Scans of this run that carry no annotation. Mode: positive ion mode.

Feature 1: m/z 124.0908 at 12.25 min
{"peak_list": [[124.0908, 100], [122.0999, 8], [108.0581, 5], [107.0633, 17], [106.0737, 10]]}

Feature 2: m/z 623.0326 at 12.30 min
{"peak_list": [[623.0357, 88], [558.0180, 29], [540.0071, 100], [477.9870, 31], [475.9933, 22], [455.9869, 20], [415.9714, 18], [413.9743, 14], [393.9671, 21], [331.9537, 11]]}

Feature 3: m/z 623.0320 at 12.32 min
{"peak_list": [[623.0306, 100], [558.0192, 32], [540.0056, 99], [477.9886, 40], [475.9905, 24], [455.9863, 21], [415.9681, 17], [413.9750, 14], [393.9697, 23], [331.9523, 13]]}

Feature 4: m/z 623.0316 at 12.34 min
{"peak_list": [[623.0328, 100], [558.0168, 29], [541.0092, 12], [540.0059, 76], [477.9890, 36], [475.9934, 18], [455.9855, 19], [413.9764, 12], [393.9693, 21], [331.9521, 12]]}

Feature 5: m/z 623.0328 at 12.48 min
{"peak_list": [[623.0328, 100], [558.0167, 31], [541.0087, 12], [540.0052, 99], [477.9879, 39], [475.9926, 19], [455.9863, 16], [415.9721, 13], [413.9753, 14], [393.9700, 21]]}

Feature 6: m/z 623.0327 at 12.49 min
{"peak_list": [[623.0326, 89], [558.0178, 35], [540.0063, 100], [477.9901, 35], [475.9942, 23], [455.9866, 18], [415.9713, 14], [413.9753, 14], [393.9692, 20], [331.9528, 12]]}

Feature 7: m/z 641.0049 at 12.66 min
{"peak_list": [[641.0087, 19], [622.0580, 12], [603.0223, 21], [602.0264, 100], [544.7368, 11], [517.1292, 13], [349.2988, 14], [309.9887, 14], [250.9444, 20], [138.9903, 11]]}

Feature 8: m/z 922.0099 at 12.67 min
{"peak_list": [[922.0220, 100], [896.7451, 6], [828.2700, 7], [821.0573, 7], [709.5897, 8], [622.0343, 19], [602.0378, 7], [562.8522, 7], [250.9431, 12], [228.9330, 9]]}

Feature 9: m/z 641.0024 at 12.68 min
{"peak_list": [[641.0009, 23], [622.0253, 35], [602.0289, 100], [547.8940, 17], [518.0210, 15], [482.3761, 17], [350.9003, 18], [292.9547, 22], [266.9055, 33], [224.9381, 17]]}

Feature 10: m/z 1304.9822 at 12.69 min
{"peak_list": [[1304.9794, 22], [712.9752, 7], [711.9741, 7], [704.9581, 10], [703.9609, 48], [702.9722, 15], [701.9642, 100], [685.9507, 11], [683.9631, 13], [622.0266, 18]]}

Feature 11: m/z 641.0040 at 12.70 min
{"peak_list": [[637.9893, 17], [622.0243, 31], [604.0263, 11], [603.0172, 12], [602.0295, 100], [535.0689, 11], [482.6887, 12], [401.9156, 9], [250.9490, 10], [247.9419, 9]]}

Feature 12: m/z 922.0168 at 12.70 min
{"peak_list": [[922.0135, 100], [623.0300, 11], [622.0302, 35], [606.3094, 7], [493.7366, 5], [266.9110, 6], [249.9102, 6], [243.9228, 5], [192.9041, 7], [186.9690, 6]]}

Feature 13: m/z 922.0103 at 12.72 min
{"peak_list": [[922.0133, 100], [826.2125, 6], [806.4520, 4], [789.9924, 6], [705.9794, 5], [644.0276, 4], [622.0345, 20], [302.1412, 5], [266.9141, 5], [250.9301, 6]]}

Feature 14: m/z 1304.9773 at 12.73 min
{"peak_list": [[1304.9943, 12], [846.0892, 5], [704.9721, 8], [703.9583, 41], [702.9615, 15], [701.9603, 100], [685.9499, 5], [683.9487, 18], [622.0329, 24], [266.9196, 5]]}

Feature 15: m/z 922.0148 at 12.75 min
{"peak_list": [[922.0081, 100], [622.0770, 4], [622.0294, 15], [539.9985, 5], [535.9250, 5], [533.9132, 6], [508.0175, 7], [300.9148, 4], [194.9911, 4], [179.1074, 4]]}

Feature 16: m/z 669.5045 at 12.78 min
{"peak_list": [[649.4767, 4], [623.0374, 23], [622.0274, 100], [602.0204, 29], [558.0020, 4], [540.0143, 9], [520.0060, 4], [455.9815, 3], [393.9655, 5], [99.9972, 4]]}

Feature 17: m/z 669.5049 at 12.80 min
{"peak_list": [[641.0003, 11], [623.0579, 12], [623.0270, 14], [622.0295, 100], [603.0181, 9], [602.0309, 20], [541.0191, 7], [540.0313, 7], [477.9807, 8], [291.9406, 5]]}

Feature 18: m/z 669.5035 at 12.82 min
{"peak_list": [[645.3683, 5], [641.0028, 5], [629.9839, 5], [623.0273, 21], [622.0354, 100], [602.0209, 19], [540.0069, 14], [479.9405, 5], [359.0229, 5], [250.9437, 5]]}

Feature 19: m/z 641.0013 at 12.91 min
{"peak_list": [[640.9991, 12], [603.0229, 22], [602.0238, 100], [582.0141, 13], [579.3817, 6], [559.9269, 6], [540.0013, 18], [477.9958, 6], [475.9807, 7], [161.0271, 7]]}

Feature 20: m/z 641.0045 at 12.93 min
{"peak_list": [[641.0086, 18], [622.0293, 7], [603.0292, 19], [602.0237, 100], [582.0140, 17], [574.9058, 7], [520.0041, 13], [435.9804, 6], [393.9650, 7], [213.0455, 6]]}

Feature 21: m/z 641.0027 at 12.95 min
{"peak_list": [[619.9747, 6], [603.0264, 21], [602.0228, 100], [561.9805, 6], [539.9996, 6], [529.6714, 5], [518.0098, 9], [506.1904, 5], [478.0013, 5], [290.9746, 6]]}

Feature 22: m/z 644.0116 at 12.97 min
{"peak_list": [[644.0092, 86], [622.0359, 13], [603.0259, 10], [602.0266, 100], [599.9991, 8], [599.9535, 10], [582.0077, 12], [518.0116, 11], [477.9753, 8], [312.9983, 10]]}

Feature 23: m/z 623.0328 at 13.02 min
{"peak_list": [[623.0318, 95], [558.0157, 34], [541.0082, 14], [540.0055, 100], [477.9889, 37], [475.9925, 20], [455.9875, 20], [415.9729, 12], [413.9757, 13], [393.9695, 23]]}

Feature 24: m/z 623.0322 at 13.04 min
{"peak_list": [[623.0333, 95], [558.0159, 34], [540.0057, 100], [477.9889, 40], [475.9930, 21], [455.9880, 22], [415.9728, 14], [413.9761, 17], [393.9704, 24], [331.9531, 13]]}

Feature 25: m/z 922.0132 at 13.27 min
{"peak_list": [[922.0165, 100], [839.8992, 4], [789.9919, 6], [747.4371, 6], [700.6165, 4], [677.9766, 6], [644.0046, 4], [622.0316, 11], [584.9608, 4], [292.8957, 4]]}

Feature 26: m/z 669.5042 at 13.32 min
{"peak_list": [[624.0291, 8], [623.0269, 26], [622.0275, 100], [602.0248, 25], [601.9758, 7], [539.9989, 15], [477.9885, 6], [272.9906, 6], [207.0456, 6], [167.9927, 7]]}

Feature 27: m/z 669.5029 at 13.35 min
{"peak_list": [[638.9985, 7], [624.0400, 7], [623.0366, 17], [622.0287, 100], [621.9484, 7], [540.0223, 16], [519.9890, 8], [298.9771, 9], [292.9161, 7], [133.9749, 6]]}

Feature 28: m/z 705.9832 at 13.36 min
{"peak_list": [[705.9881, 45], [685.9756, 5], [645.0325, 7], [644.9969, 12], [644.0106, 100], [603.0414, 5], [602.0283, 40], [582.0109, 9], [518.9929, 5], [515.9598, 5]]}

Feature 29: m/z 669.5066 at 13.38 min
{"peak_list": [[628.9988, 7], [623.0384, 28], [622.0269, 100], [603.0303, 8], [602.0207, 14], [540.0166, 10], [477.9852, 7], [457.9950, 9], [455.9823, 8], [224.0762, 8]]}

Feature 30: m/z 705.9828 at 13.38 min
{"peak_list": [[705.9796, 54], [695.9709, 8], [685.9838, 8], [645.0169, 15], [644.0156, 100], [623.8008, 13], [622.0276, 9], [603.0284, 10], [602.0256, 37], [226.9544, 7]]}

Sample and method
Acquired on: maXis
Study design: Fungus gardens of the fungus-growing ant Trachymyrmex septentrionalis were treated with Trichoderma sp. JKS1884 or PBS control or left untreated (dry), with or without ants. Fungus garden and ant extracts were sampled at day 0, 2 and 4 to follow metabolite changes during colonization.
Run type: blank
Data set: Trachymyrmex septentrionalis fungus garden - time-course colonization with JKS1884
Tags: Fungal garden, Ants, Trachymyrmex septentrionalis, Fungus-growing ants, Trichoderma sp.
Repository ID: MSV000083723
